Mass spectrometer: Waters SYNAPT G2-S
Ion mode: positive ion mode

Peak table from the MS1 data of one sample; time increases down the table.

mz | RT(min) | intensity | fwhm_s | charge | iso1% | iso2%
208.940 | 8.76 | 3.1e2 | 19 | - | - | -
182.183 | 8.76 | 2.7e2 | 15 | - | - | -
105.063 | 8.76 | 2.4e2 | 12 | - | - | -
174.123 | 8.76 | 2.2e2 | 12 | - | - | -
269.057 | 8.76 | 2.2e2 | 17 | - | - | -
161.053 | 8.76 | 2.0e2 | 17 | - | - | -
296.015 | 8.76 | 1.9e2 | 14 | - | - | -
163.033 | 8.76 | 1.7e2 | 17 | - | - | -
329.160 | 8.78 | 4.3e2 | 8 | - | - | -
101.052 | 8.78 | 3.7e2 | 13 | - | - | -
368.276 | 8.78 | 2.7e2 | 17 | - | - | -
268.019 | 8.78 | 2.4e2 | 26 | - | - | -
206.187 | 8.78 | 1.9e2 | 14 | - | - | -
216.124 | 8.78 | 1.5e2 | 11 | - | - | -
230.885 | 8.83 | 2.3e2 | 13 | - | - | -
184.880 | 8.86 | 3.9e2 | 25 | - | - | -
100.503 | 8.86 | 2.5e2 | 6 | - | - | -
179.083 | 8.86 | 2.5e2 | 21 | - | - | -
209.112 | 8.86 | 2.3e2 | 13 | - | - | -
284.238 | 8.89 | 3.9e2 | 8 | - | - | -
125.981 | 8.89 | 3.4e2 | 6 | - | - | -
357.173 | 8.89 | 3.3e2 | 19 | - | - | -
121.040 | 8.89 | 3.0e2 | 13 | - | - | -
138.967 | 8.89 | 3.0e2 | 22 | - | - | -
309.187 | 8.89 | 3.0e2 | 13 | - | - | -
175.070 | 8.89 | 2.5e2 | 17 | - | - | -
140.990 | 8.91 | 3.6e2 | 26 | - | - | -
139.032 | 8.91 | 3.2e2 | 22 | - | - | -
201.108 | 8.91 | 2.8e2 | 15 | - | - | -
151.106 | 8.91 | 2.6e2 | 28 | - | - | -
127.973 | 8.91 | 2.3e2 | 22 | - | - | -
279.156 | 8.91 | 1.8e2 | 15 | - | - | -
219.051 | 8.94 | 4.5e2 | 24 | - | - | -
127.026 | 8.94 | 3.5e2 | 39 | - | - | -
239.122 | 8.94 | 3.4e2 | 14 | - | - | -
191.100 | 8.94 | 2.8e2 | 41 | - | - | -
170.092 | 8.94 | 2.8e2 | 11 | - | - | -
159.111 | 8.94 | 2.0e2 | 12 | - | - | -
367.176 | 8.94 | 1.9e2 | 6 | - | - | -
218.152 | 8.94 | 1.7e2 | 13 | - | - | -
